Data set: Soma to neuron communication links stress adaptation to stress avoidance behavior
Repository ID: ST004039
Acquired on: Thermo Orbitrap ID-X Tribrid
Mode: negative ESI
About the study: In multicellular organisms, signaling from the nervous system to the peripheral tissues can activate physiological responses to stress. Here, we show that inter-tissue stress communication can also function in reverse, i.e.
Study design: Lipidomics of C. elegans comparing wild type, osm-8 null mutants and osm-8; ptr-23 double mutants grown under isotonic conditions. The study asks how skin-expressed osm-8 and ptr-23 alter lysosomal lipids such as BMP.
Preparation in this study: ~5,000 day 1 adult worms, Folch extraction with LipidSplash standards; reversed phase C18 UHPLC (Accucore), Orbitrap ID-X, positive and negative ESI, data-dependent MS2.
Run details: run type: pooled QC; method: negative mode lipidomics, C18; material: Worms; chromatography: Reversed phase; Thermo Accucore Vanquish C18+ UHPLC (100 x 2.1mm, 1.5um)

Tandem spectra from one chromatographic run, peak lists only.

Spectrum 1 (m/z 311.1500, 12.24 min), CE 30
#m/z;Relative intensity
267.1960;100.0
223.2072;68.7
159.8179;67.8
154.8255;64.3
70.0211;58.3

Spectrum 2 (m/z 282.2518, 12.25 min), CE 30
#m/z;Relative intensity
282.2518;100.0
199.2110;7.5
99.0462;7.5
242.9790;7.4
271.9980;6.8
80.0011;6.5

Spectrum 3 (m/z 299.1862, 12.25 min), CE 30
#m/z;Relative intensity
59.0139;100.0
299.1891;89.5
87.0087;61.5
217.0032;45.2
73.0293;34.7
143.9631;25.7

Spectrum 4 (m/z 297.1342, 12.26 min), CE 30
#m/z;Relative intensity
87.0089;100.0

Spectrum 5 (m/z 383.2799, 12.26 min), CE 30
#m/z;Relative intensity
383.2776;100.0
59.0140;47.9
51.0608;34.9
218.2377;34.2
177.9376;33.0

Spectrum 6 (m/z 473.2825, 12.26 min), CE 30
#m/z;Relative intensity
473.2810;100.0
59.0139;29.0
87.0085;11.5
143.0713;10.0

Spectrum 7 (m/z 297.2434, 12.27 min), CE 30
#m/z;Relative intensity
297.2433;100.0
284.1841;3.8

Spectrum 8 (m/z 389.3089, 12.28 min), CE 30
#m/z;Relative intensity
59.0138;100.0
87.0090;6.1
50.9092;4.9
92.0399;4.8

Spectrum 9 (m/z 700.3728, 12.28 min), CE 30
#m/z;Relative intensity
359.1853;100.0
521.5257;13.0
144.1227;11.6
363.4285;10.7

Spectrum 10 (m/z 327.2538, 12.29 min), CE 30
#m/z;Relative intensity
327.2563;100.0
59.0139;53.2
113.0605;18.4
56.9660;17.6

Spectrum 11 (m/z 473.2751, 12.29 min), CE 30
#m/z;Relative intensity
473.2818;100.0
59.0139;27.0
87.0093;9.1
113.0614;6.8
102.9046;6.6
250.9202;6.3

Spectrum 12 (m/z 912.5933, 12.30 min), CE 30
#m/z;Relative intensity
141.0168;100.0
170.2286;3.3
281.2470;3.0
119.3999;2.9
105.1123;2.8
178.4641;2.7

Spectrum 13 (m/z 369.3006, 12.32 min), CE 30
#m/z;Relative intensity
369.3040;100.0
59.0138;44.4
103.0609;20.5
196.9828;18.1

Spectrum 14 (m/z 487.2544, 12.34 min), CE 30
#m/z;Relative intensity
59.0139;100.0
93.9125;56.6
91.0189;53.3
51.9885;50.2

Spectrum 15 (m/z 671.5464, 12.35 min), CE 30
#m/z;Relative intensity
332.2581;100.0
88.9363;84.4
511.7380;81.5
152.0423;78.4

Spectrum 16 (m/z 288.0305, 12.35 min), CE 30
#m/z;Relative intensity
59.0138;100.0
227.9725;16.1
203.9731;10.7
185.9636;6.6
228.9811;4.6

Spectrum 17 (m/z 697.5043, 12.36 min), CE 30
#m/z;Relative intensity
144.0626;100.0
77.0262;91.8

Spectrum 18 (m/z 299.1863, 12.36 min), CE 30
#m/z;Relative intensity
299.1896;100.0
59.0139;81.8
87.0085;75.9
57.0349;41.3
57.0143;38.3
100.9646;37.8
86.0125;35.4
52.9531;34.3

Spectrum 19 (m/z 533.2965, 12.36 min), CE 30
#m/z;Relative intensity
59.0139;100.0
86.0231;66.1
75.8866;55.2
141.9082;52.7

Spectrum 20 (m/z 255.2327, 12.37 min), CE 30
#m/z;Relative intensity
255.2324;100.0
87.0085;0.5

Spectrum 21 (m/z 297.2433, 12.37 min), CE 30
#m/z;Relative intensity
297.2439;100.0
113.9130;4.1

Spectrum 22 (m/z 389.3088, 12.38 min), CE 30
#m/z;Relative intensity
59.0137;100.0
87.0093;8.7
192.2914;7.0
282.4443;6.5
309.7104;6.4

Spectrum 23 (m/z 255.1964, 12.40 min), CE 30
#m/z;Relative intensity
255.1971;100.0
73.0290;6.2

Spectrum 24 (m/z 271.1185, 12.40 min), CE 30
#m/z;Relative intensity
271.1205;100.0
59.0138;87.0
59.0173;48.4
51.9085;45.7

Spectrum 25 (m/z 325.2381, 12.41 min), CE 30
#m/z;Relative intensity
325.2363;100.0
281.2482;89.1
281.2121;46.4

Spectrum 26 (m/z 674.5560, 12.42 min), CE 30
#m/z;Relative intensity
212.0907;100.0
162.1524;98.1
272.1547;86.5
443.1403;83.1

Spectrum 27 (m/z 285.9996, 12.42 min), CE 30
#m/z;Relative intensity
59.0139;100.0
78.0247;35.2
159.8696;34.0
218.9182;33.9
57.0114;26.7

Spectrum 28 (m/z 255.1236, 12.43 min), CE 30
#m/z;Relative intensity
255.2323;100.0
255.1969;13.0
255.1598;1.6
255.2596;1.4
255.1242;1.1
255.3040;0.9

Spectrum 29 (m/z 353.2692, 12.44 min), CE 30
#m/z;Relative intensity
353.2709;100.0
275.8352;38.7
190.0895;36.8
342.0326;36.5

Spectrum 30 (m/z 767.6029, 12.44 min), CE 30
#m/z;Relative intensity
111.0452;100.0
653.6060;83.3
279.2327;65.0
523.5486;57.1
305.2482;49.7
365.9343;38.9
87.9048;38.5
